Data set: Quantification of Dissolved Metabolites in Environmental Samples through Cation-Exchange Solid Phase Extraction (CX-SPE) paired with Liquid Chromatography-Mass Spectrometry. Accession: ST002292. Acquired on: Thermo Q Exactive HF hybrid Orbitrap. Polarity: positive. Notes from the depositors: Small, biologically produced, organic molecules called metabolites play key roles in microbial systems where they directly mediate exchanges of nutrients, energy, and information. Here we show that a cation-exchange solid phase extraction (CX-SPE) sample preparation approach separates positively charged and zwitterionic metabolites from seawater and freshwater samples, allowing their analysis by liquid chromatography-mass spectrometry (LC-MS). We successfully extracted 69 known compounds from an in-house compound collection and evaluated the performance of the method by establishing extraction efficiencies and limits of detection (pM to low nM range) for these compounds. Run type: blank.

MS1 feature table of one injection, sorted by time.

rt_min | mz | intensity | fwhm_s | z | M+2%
0.67 | 407.051 | 3.2e4 | 75 | - | -
0.67 | 399.972 | 2.4e4 | 64 | - | -
0.67 | 410.184 | 2.0e4 | 15 | - | -
0.67 | 590.064 | 1.8e4 | 19 | - | -
0.67 | 123.117 | 1.7e4 | 7 | - | -
0.68 | 121.076 | 1.8e4 | 20 | - | -
0.68 | 180.109 | 1.5e4 | 5 | - | -
0.70 | 76.076 | 1.7e4 | 7 | - | -
0.72 | 506.040 | 2.4e4 | 39 | - | -
0.72 | 137.082 | 2.1e4 | 22 | - | -
0.73 | 105.045 | 1.0e5 | 6 | - | -
0.73 | 80.949 | 4.7e4 | 75 | - | -
0.73 | 79.042 | 3.0e4 | 73 | - | -
0.73 | 75.094 | 2.0e4 | 18 | - | -
0.73 | 328.203 | 1.7e4 | 13 | - | -
0.75 | 111.067 | 9.1e4 | 163 | - | -
0.75 | 227.381 | 1.7e4 | 9 | - | -
0.76 | 504.124 | 2.0e4 | 6 | - | -
0.76 | 167.118 | 1.9e4 | 8 | - | -
0.76 | 452.322 | 1.8e4 | 8 | - | -
0.76 | 245.079 | 1.6e4 | 8 | - | -
0.78 | 286.202 | 2.7e4 | 23 | - | -
0.78 | 474.145 | 2.4e4 | 13 | - | -
0.78 | 244.264 | 2.3e4 | 17 | - | -
0.78 | 314.018 | 2.1e4 | 53 | - | -
0.78 | 82.066 | 2.0e4 | 6 | - | -
0.79 | 505.121 | 2.7e4 | 56 | - | -
0.79 | 314.180 | 2.4e4 | 37 | - | -
0.79 | 319.055 | 2.3e4 | 43 | - | -
0.79 | 337.185 | 1.9e4 | 10 | - | -
0.81 | 193.095 | 3.9e4 | 87 | - | -
0.81 | 461.139 | 3.8e4 | 39 | - | -
0.81 | 416.215 | 2.1e4 | 29 | - | -
0.81 | 579.689 | 1.8e4 | 9 | - | -
0.81 | 210.185 | 1.4e4 | 6 | - | -
0.81 | 164.093 | 1.4e4 | 9 | - | -
0.83 | 182.191 | 2.5e4 | 35 | - | -
0.83 | 227.184 | 2.0e4 | 27 | - | -
0.83 | 82.049 | 1.6e4 | 8 | - | -
0.84 | 256.059 | 7.2e4 | 74 | - | -
0.84 | 397.974 | 5.3e4 | 84 | - | -
0.84 | 401.248 | 4.4e4 | 90 | - | -
0.84 | 141.066 | 2.4e4 | 14 | - | -
0.84 | 225.123 | 1.9e4 | 6 | - | -
0.86 | 208.170 | 2.5e4 | 47 | - | -
0.86 | 484.058 | 2.5e4 | 71 | - | -
0.86 | 136.112 | 2.2e4 | 14 | - | -
0.86 | 150.128 | 2.0e4 | 37 | - | -
0.86 | 60.082 | 1.7e4 | 8 | - | -
0.86 | 421.049 | 1.7e4 | 9 | - | -
0.86 | 384.978 | 1.5e4 | 6 | - | -
0.87 | 288.145 | 2.2e4 | 22 | - | -
0.87 | 105.034 | 1.6e4 | 4 | - | -
0.87 | 88.022 | 1.5e4 | 7 | - | -
0.89 | 353.936 | 8.6e4 | 83 | - | -
0.89 | 420.121 | 7.8e4 | 73 | - | -
0.89 | 180.113 | 2.4e4 | 17 | - | -
0.89 | 657.256 | 2.2e4 | 18 | - | -
0.89 | 316.321 | 1.6e4 | 14 | - | -
0.90 | 189.114 | 3.4e4 | 80 | - | -
0.90 | 302.306 | 3.4e4 | 82 | - | -
0.90 | 198.186 | 2.4e4 | 36 | - | -
0.90 | 76.076 | 1.6e4 | 18 | - | -
0.90 | 218.211 | 1.6e4 | 10 | - | -
0.92 | 493.328 | 2.1e4 | 7 | - | -
0.92 | 416.374 | 2.0e4 | 25 | - | -
0.92 | 227.373 | 1.7e4 | 6 | - | -
0.92 | 234.185 | 1.6e4 | 7 | - | -
0.94 | 198.149 | 2.3e4 | 46 | - | -
0.94 | 175.098 | 2.1e4 | 66 | - | -
0.94 | 141.114 | 2.1e4 | 14 | - | -
0.94 | 388.197 | 2.1e4 | 12 | - | -
0.94 | 104.107 | 2.0e4 | 19 | - | -
0.94 | 111.081 | 1.9e4 | 14 | - | -
0.94 | 113.084 | 1.7e4 | 12 | - | -
0.94 | 304.176 | 1.5e4 | 6 | - | -
0.95 | 678.997 | 2.5e4 | 47 | - | -
0.95 | 161.096 | 2.1e4 | 42 | - | -
0.95 | 140.071 | 1.9e4 | 16 | - | -
0.95 | 352.260 | 1.8e4 | 6 | - | -
0.95 | 235.075 | 1.4e4 | 11 | - | -
0.97 | 244.264 | 2.5e4 | 14 | - | -
0.97 | 370.187 | 2.2e4 | 38 | - | -
0.97 | 252.025 | 2.1e4 | 6 | - | -
0.97 | 422.203 | 2.1e4 | 39 | - | -
0.98 | 104.037 | 7.6e4 | 529 | - | -
0.98 | 133.064 | 4.6e4 | 87 | - | -
0.98 | 406.204 | 2.2e4 | 8 | - | -
0.98 | 115.095 | 1.5e4 | 6 | - | -
1.00 | 446.168 | 9.2e4 | 67 | - | -
1.00 | 431.014 | 8.2e4 | 74 | - | -
1.00 | 370.963 | 6.1e4 | 70 | - | -
1.00 | 467.147 | 3.7e4 | 62 | - | -
1.00 | 371.093 | 3.3e4 | 79 | - | -
1.00 | 372.962 | 2.9e4 | 66 | - | -
1.00 | 340.123 | 2.6e4 | 46 | - | -
1.00 | 251.055 | 2.5e4 | 20 | - | -
1.00 | 105.034 | 2.3e4 | 10 | - | -
1.00 | 164.107 | 2.2e4 | 62 | - | -
1.00 | 337.184 | 1.9e4 | 11 | - | -
1.00 | 182.118 | 1.7e4 | 21 | - | -
1.00 | 170.129 | 1.7e4 | 12 | - | -
1.00 | 158.081 | 1.5e4 | 8 | - | -
1.01 | 292.015 | 4.9e4 | 73 | - | -
1.01 | 286.249 | 3.8e4 | 80 | - | -
1.01 | 252.049 | 2.9e4 | 69 | - | -
1.01 | 445.667 | 2.6e4 | 46 | - | -
1.01 | 410.184 | 2.2e4 | 18 | - | -
1.01 | 154.087 | 2.1e4 | 27 | - | -
1.01 | 308.197 | 2.1e4 | 21 | - | -
1.01 | 136.112 | 2.1e4 | 19 | - | -
1.01 | 115.051 | 2.0e4 | 16 | - | -
1.01 | 318.301 | 2.0e4 | 46 | - | -
1.01 | 163.087 | 1.9e4 | 17 | - | -
1.03 | 456.028 | 7.8e4 | 70 | - | -
1.03 | 355.935 | 4.6e4 | 74 | - | -
1.03 | 140.986 | 4.1e4 | 84 | - | -
1.03 | 239.149 | 2.9e4 | 76 | - | -
1.03 | 217.107 | 2.5e4 | 60 | - | -
1.03 | 398.994 | 2.1e4 | 19 | - | -
1.03 | 289.249 | 2.0e4 | 32 | - | -
1.05 | 550.710 | 3.1e4 | 54 | - | -
1.05 | 151.033 | 2.0e4 | 24 | - | -
1.05 | 141.066 | 2.0e4 | 15 | - | -
1.05 | 127.062 | 1.8e4 | 8 | - | -
1.06 | 112.062 | 4.2e4 | 23 | - | -
1.06 | 120.056 | 3.2e4 | 16 | - | -
1.06 | 170.118 | 2.3e4 | 71 | - | -
1.06 | 106.066 | 2.1e4 | 23 | - | -
1.06 | 227.366 | 2.0e4 | 6 | - | -
1.06 | 89.060 | 1.7e4 | 11 | - | -
1.08 | 458.025 | 4.2e4 | 67 | - | -
1.08 | 329.171 | 1.9e4 | 6 | - | -
1.08 | 246.134 | 1.8e4 | 24 | - | -
1.08 | 120.066 | 1.7e4 | 22 | - | -
1.08 | 234.186 | 1.7e4 | 7 | - | -
1.09 | 181.097 | 3.2e4 | 71 | - | -
1.09 | 180.113 | 1.7e4 | 24 | - | -
1.11 | 366.211 | 2.6e4 | 66 | - | -
1.11 | 73.085 | 2.4e4 | 24 | - | -
1.11 | 167.118 | 2.2e4 | 32 | - | -
1.11 | 180.109 | 2.0e4 | 9 | - | -
1.11 | 108.045 | 2.0e4 | 19 | - | -
1.11 | 156.139 | 1.7e4 | 8 | - | -
1.12 | 156.102 | 2.3e4 | 33 | - | -
1.12 | 406.057 | 2.1e4 | 25 | - | -
1.12 | 219.047 | 1.7e4 | 9 | - | -
1.12 | 198.113 | 1.5e4 | 10 | - | -
1.14 | 179.036 | 3.0e4 | 21 | - | -
1.14 | 128.071 | 2.1e4 | 30 | - | -
1.14 | 127.050 | 1.9e4 | 21 | - | -
1.14 | 115.076 | 1.9e4 | 15 | - | -
1.14 | 504.125 | 1.7e4 | 13 | - | -
1.14 | 240.142 | 1.7e4 | 8 | - | -
1.14 | 258.243 | 1.7e4 | 13 | - | -
1.15 | 145.097 | 1.8e4 | 19 | - | -
1.15 | 204.125 | 1.7e4 | 8 | - | -
1.17 | 211.294 | 2.9e4 | 63 | - | -
1.17 | 105.074 | 2.2e4 | 15 | - | -
1.17 | 354.337 | 1.6e4 | 9 | - | -
1.19 | 412.390 | 3.7e4 | 65 | - | -
1.19 | 212.901 | 2.6e4 | 71 | - | -
1.19 | 358.234 | 2.0e4 | 15 | - | -
1.19 | 138.055 | 1.8e4 | 20 | - | -
1.19 | 216.124 | 1.5e4 | 17 | - | -
1.20 | 164.007 | 4.9e4 | 82 | - | -
1.20 | 61.068 | 2.3e4 | 14 | - | -
1.20 | 247.166 | 2.2e4 | 38 | - | -
1.20 | 145.986 | 1.7e4 | 7 | - | -
1.22 | 312.276 | 4.1e4 | 81 | - | -
1.22 | 371.229 | 2.4e4 | 15 | - | -
1.22 | 191.129 | 2.3e4 | 14 | - | -
1.22 | 194.129 | 2.1e4 | 6 | - | -
1.22 | 140.144 | 2.0e4 | 29 | - | -
1.22 | 121.076 | 1.9e4 | 29 | - | -
1.22 | 226.211 | 1.9e4 | 8 | - | -
1.22 | 164.093 | 1.6e4 | 8 | - | -
1.23 | 227.212 | 9.2e4 | 128 | - | -
1.23 | 438.180 | 3.2e4 | 81 | - | -
1.23 | 475.298 | 2.5e4 | 66 | - | -
1.23 | 299.161 | 2.4e4 | 11 | - | -
1.23 | 302.139 | 2.2e4 | 6 | - | -
1.23 | 82.066 | 1.9e4 | 21 | - | -
1.23 | 385.197 | 1.6e4 | 6 | - | -
1.25 | 292.036 | 9.6e4 | 75 | - | -
1.25 | 656.254 | 6.3e4 | 48 | - | -
1.25 | 503.125 | 5.6e4 | 65 | - | -
1.25 | 236.082 | 3.2e4 | 61 | - | -
1.25 | 613.246 | 3.2e4 | 81 | - | -
1.25 | 137.082 | 2.5e4 | 32 | - | -
1.25 | 198.186 | 2.2e4 | 17 | - | -
1.25 | 416.022 | 2.1e4 | 15 | - | -
1.25 | 158.081 | 2.0e4 | 13 | - | -
1.25 | 128.071 | 2.0e4 | 8 | - | -
1.25 | 141.114 | 2.0e4 | 13 | - | -
1.25 | 244.118 | 2.0e4 | 22 | - | -
1.25 | 85.040 | 1.9e4 | 14 | - | -
1.25 | 124.112 | 1.8e4 | 11 | - | -
1.25 | 88.022 | 1.7e4 | 20 | - | -
1.25 | 288.145 | 1.7e4 | 8 | - | -
1.25 | 240.233 | 1.7e4 | 5 | - | -
1.25 | 225.123 | 1.5e4 | 11 | - | -
1.25 | 252.025 | 1.5e4 | 7 | - | -
1.28 | 151.033 | 2.1e4 | 4 | - | -
1.28 | 226.054 | 1.8e4 | 11 | - | -
1.30 | 149.060 | 1.7e4 | 7 | - | -
1.31 | 226.122 | 2.3e4 | 30 | - | -
1.31 | 108.056 | 1.9e4 | 12 | - | -
1.34 | 111.081 | 2.0e4 | 8 | - | -
1.36 | 468.185 | 4.2e4 | 8 | - | -
1.36 | 391.190 | 2.6e4 | 47 | - | -
1.36 | 167.155 | 1.9e4 | 4 | - | -
1.36 | 94.053 | 1.8e4 | 8 | - | -
1.37 | 680.482 | 1.1e5 | 8 | 1 | -
1.37 | 708.513 | 8.9e4 | 8 | - | -
1.37 | 663.455 | 7.7e4 | 8 | 1 | -
1.37 | 536.166 | 3.8e4 | 30 | - | -
1.37 | 610.185 | 2.9e4 | 7 | - | -
1.37 | 166.087 | 2.3e4 | 14 | - | -
1.37 | 251.055 | 2.2e4 | 18 | - | -
1.37 | 453.149 | 2.0e4 | 6 | - | -
1.37 | 315.218 | 1.9e4 | 11 | - | -
1.39 | 419.316 | 5.1e4 | 8 | - | -
1.39 | 246.243 | 3.9e4 | 82 | - | -
1.39 | 477.370 | 3.5e4 | 8 | - | -
1.39 | 464.374 | 2.9e4 | 5 | - | -
1.39 | 433.332 | 2.8e4 | 6 | - | -
1.41 | 356.132 | 7.4e4 | 10 | 1 | -
1.41 | 256.134 | 3.7e4 | 12 | - | -
1.42 | 393.116 | 6.9e4 | 8 | - | -
1.42 | 709.516 | 4.1e4 | 8 | - | -
1.42 | 405.116 | 3.4e4 | 7 | - | -
1.44 | 308.128 | 1.1e5 | 7 | - | -
1.44 | 169.086 | 7.0e4 | 6 | - | -
1.44 | 350.083 | 3.7e4 | 7 | - | -
1.44 | 636.135 | 3.1e4 | 5 | - | -
1.44 | 446.110 | 2.4e4 | 6 | - | -
1.45 | 326.085 | 6.0e4 | 7 | - | -
1.45 | 356.222 | 4.7e4 | 8 | - | -
1.45 | 305.186 | 3.6e4 | 6 | - | -
1.45 | 393.287 | 3.2e4 | 7 | - | -
1.45 | 435.271 | 2.7e4 | 6 | - | -
1.45 | 380.120 | 2.4e4 | 5 | - | -
1.47 | 342.116 | 5.1e4 | 9 | - | -
1.47 | 407.239 | 4.7e4 | 9 | - | -
1.47 | 327.123 | 4.2e4 | 7 | - | -
1.47 | 355.202 | 3.9e4 | 4 | - | -
1.47 | 385.177 | 3.5e4 | 7 | - | -
1.47 | 306.117 | 3.5e4 | 6 | - | -
1.47 | 461.273 | 3.0e4 | 20 | - | -
1.47 | 180.102 | 3.0e4 | 82 | - | -
1.47 | 370.203 | 2.9e4 | 8 | - | -
1.47 | 376.212 | 2.9e4 | 6 | - | -
1.47 | 401.208 | 2.8e4 | 9 | - | -
1.47 | 342.276 | 2.8e4 | 4 | - | -
1.48 | 330.264 | 2.7e4 | 5 | - | -
1.50 | 295.133 | 6.5e4 | 23 | - | -
1.50 | 239.107 | 5.4e4 | 5 | - | -
1.50 | 331.154 | 2.6e4 | 7 | - | -
1.51 | 305.115 | 1.1e5 | 11 | - | -
1.51 | 432.239 | 1.1e5 | 18 | - | -
1.51 | 141.030 | 8.2e4 | 6 | - | -
1.51 | 297.149 | 7.6e4 | 9 | - | -
1.51 | 255.138 | 7.1e4 | 10 | - | -
1.51 | 279.138 | 5.7e4 | 9 | - | -
1.51 | 342.207 | 5.5e4 | 11 | - | -
1.51 | 311.164 | 4.1e4 | 10 | - | -
1.51 | 377.207 | 3.9e4 | 11 | - | -
1.51 | 309.149 | 3.7e4 | 8 | - | -
1.51 | 299.164 | 3.7e4 | 8 | - | -
1.51 | 283.097 | 3.6e4 | 7 | - | -
1.51 | 386.197 | 3.5e4 | 10 | - | -
1.53 | 314.085 | 9.9e4 | 7 | - | -
1.53 | 272.186 | 8.9e4 | 7 | - | -
1.53 | 300.217 | 8.7e4 | 8 | - | -
1.53 | 267.196 | 7.3e4 | 7 | - | -
1.53 | 384.222 | 7.3e4 | 131 | - | -
1.53 | 332.186 | 7.3e4 | 25 | - | -
1.53 | 301.144 | 6.8e4 | 16 | - | -
1.53 | 422.143 | 6.6e4 | 7 | - | -
1.53 | 322.202 | 6.3e4 | 21 | - | -
1.53 | 303.159 | 5.9e4 | 18 | - | -
1.53 | 318.207 | 5.8e4 | 29 | - | -
1.53 | 310.144 | 5.3e4 | 12 | - | -
1.53 | 279.102 | 4.9e4 | 10 | - | -
1.53 | 345.181 | 4.8e4 | 27 | - | -
1.53 | 348.217 | 4.8e4 | 7 | - | -
1.53 | 397.215 | 4.7e4 | 7 | - | -
1.53 | 358.164 | 4.3e4 | 21 | - | -
1.53 | 364.212 | 4.2e4 | 12 | - | -
1.53 | 408.251 | 4.1e4 | 5 | - | -
1.53 | 362.143 | 4.0e4 | 6 | - | -
1.53 | 325.144 | 4.0e4 | 9 | - | -
1.53 | 340.191 | 3.9e4 | 7 | - | -
1.53 | 361.213 | 3.8e4 | 9 | - | -
1.53 | 249.185 | 3.8e4 | 8 | - | -
1.53 | 360.217 | 3.6e4 | 7 | - | -
1.53 | 312.254 | 3.4e4 | 5 | - | -
1.54 | 312.159 | 9.5e4 | 11 | - | -
1.54 | 326.175 | 9.2e4 | 10 | - | -
1.54 | 275.164 | 9.0e4 | 13 | - | -
1.54 | 287.164 | 8.9e4 | 12 | - | -
1.54 | 263.107 | 8.8e4 | 7 | - | -
1.54 | 243.139 | 7.6e4 | 9 | - | -
1.54 | 289.144 | 7.2e4 | 11 | - | -
1.54 | 313.155 | 7.1e4 | 6 | - | -
1.54 | 270.157 | 7.1e4 | 10 | - | -
1.54 | 289.180 | 6.2e4 | 8 | - | -
1.54 | 231.138 | 6.2e4 | 11 | - | -
1.54 | 356.188 | 6.1e4 | 11 | - | -
1.54 | 297.112 | 5.8e4 | 7 | - | -
1.54 | 334.202 | 5.8e4 | 25 | - | -
1.54 | 330.207 | 5.8e4 | 23 | - | -
1.54 | 331.248 | 5.1e4 | 7 | - | -
1.54 | 259.097 | 5.1e4 | 9 | - | -
1.54 | 315.159 | 5.0e4 | 15 | - | -
1.54 | 309.113 | 4.7e4 | 9 | - | -
1.54 | 358.201 | 4.6e4 | 18 | - | -
1.54 | 317.139 | 4.3e4 | 13 | - | -
1.54 | 369.183 | 4.3e4 | 6 | - | -
1.54 | 346.165 | 4.0e4 | 13 | - | -
1.54 | 354.171 | 3.7e4 | 7 | - | -
1.54 | 329.139 | 3.7e4 | 8 | - | -
1.54 | 245.081 | 3.7e4 | 5 | - | -
1.54 | 363.192 | 3.5e4 | 11 | - | -
1.54 | 291.196 | 2.6e4 | 8 | - | -
1.56 | 608.103 | 1.0e5 | 7 | - | -
1.56 | 342.171 | 7.0e4 | 11 | - | -
1.56 | 344.186 | 6.7e4 | 25 | - | -
1.56 | 276.103 | 5.4e4 | 7 | - | -
1.56 | 281.175 | 4.7e4 | 7 | - | -
1.56 | 293.120 | 4.6e4 | 6 | - | -
1.56 | 343.154 | 4.5e4 | 12 | - | -
1.56 | 578.275 | 4.3e4 | 82 | - | -
1.56 | 326.140 | 4.2e4 | 11 | - | -
1.56 | 353.207 | 4.2e4 | 47 | - | -
1.56 | 374.197 | 3.4e4 | 13 | - | -
1.56 | 317.174 | 3.4e4 | 14 | - | -
1.58 | 416.175 | 8.2e4 | 7 | - | -
1.58 | 362.196 | 5.6e4 | 11 | - | -
1.59 | 284.222 | 9.8e4 | 14 | - | -
1.59 | 328.156 | 8.0e4 | 12 | - | -
1.59 | 297.163 | 7.7e4 | 14 | - | -
1.59 | 208.155 | 6.3e4 | 15 | - | -
1.59 | 241.123 | 6.2e4 | 6 | - | -
1.59 | 511.158 | 6.2e4 | 5 | - | -
1.59 | 306.207 | 6.0e4 | 18 | - | -
1.59 | 304.155 | 5.8e4 | 28 | - | -
1.59 | 273.113 | 5.7e4 | 16 | - | -
1.59 | 330.170 | 5.5e4 | 30 | - | -
1.59 | 296.128 | 5.2e4 | 7 | - | -
1.59 | 244.228 | 4.9e4 | 9 | - | -
1.59 | 320.150 | 4.6e4 | 9 | - | -
1.59 | 193.002 | 4.2e4 | 4 | - | -
1.59 | 320.222 | 4.2e4 | 9 | - | -
1.59 | 237.149 | 3.8e4 | 17 | - | -
1.61 | 308.223 | 1.1e5 | 21 | - | -
1.61 | 282.113 | 9.3e4 | 6 | - | -
1.61 | 271.133 | 9.1e4 | 12 | - | -
1.61 | 415.212 | 8.9e4 | 23 | - | -
1.61 | 324.238 | 8.8e4 | 9 | - | -
1.61 | 275.128 | 8.7e4 | 13 | - | -
1.61 | 339.621 | 8.0e4 | 78 | - | -
1.61 | 292.191 | 7.1e4 | 21 | - | -
1.61 | 316.155 | 6.9e4 | 28 | - | -
1.61 | 285.149 | 6.9e4 | 14 | - | -
1.61 | 191.164 | 6.8e4 | 9 | - | -
1.61 | 287.128 | 6.8e4 | 13 | - | -
1.61 | 278.212 | 6.8e4 | 15 | - | -
1.61 | 305.175 | 6.6e4 | 17 | - | -
1.61 | 346.202 | 6.6e4 | 22 | - | -
1.61 | 229.123 | 6.5e4 | 11 | - | -
1.61 | 239.165 | 5.7e4 | 7 | - | -
1.61 | 284.165 | 5.6e4 | 11 | - | -
1.61 | 288.290 | 5.5e4 | 134 | - | -
1.61 | 272.128 | 5.5e4 | 36 | - | -
1.61 | 249.149 | 5.2e4 | 12 | - | -
1.61 | 157.122 | 5.2e4 | 11 | - | -
1.61 | 263.164 | 5.2e4 | 12 | - | -
1.61 | 310.239 | 5.2e4 | 13 | - | -
1.61 | 172.170 | 5.1e4 | 9 | - | -
1.61 | 331.202 | 5.1e4 | 19 | - | -
1.61 | 285.112 | 5.0e4 | 16 | - | -
1.61 | 284.186 | 5.0e4 | 16 | - | -
1.61 | 277.144 | 4.9e4 | 11 | - | -
1.61 | 292.228 | 4.9e4 | 10 | - | -
1.61 | 319.155 | 4.5e4 | 13 | - | -
1.61 | 221.154 | 4.3e4 | 12 | - | -
1.61 | 348.181 | 4.1e4 | 17 | - | -
1.61 | 336.217 | 4.1e4 | 11 | - | -
1.61 | 251.164 | 4.0e4 | 8 | - | -
1.61 | 327.171 | 3.6e4 | 6 | - | -
1.62 | 274.144 | 1.1e5 | 22 | - | -
1.62 | 264.196 | 1.1e5 | 21 | - | -
1.62 | 245.118 | 1.0e5 | 16 | - | -
1.62 | 225.149 | 9.4e4 | 12 | - | -
1.62 | 326.254 | 8.9e4 | 10 | - | -
1.62 | 298.144 | 8.8e4 | 27 | - | -
1.62 | 205.086 | 8.7e4 | 7 | - | -
1.62 | 235.133 | 8.4e4 | 10 | - | -
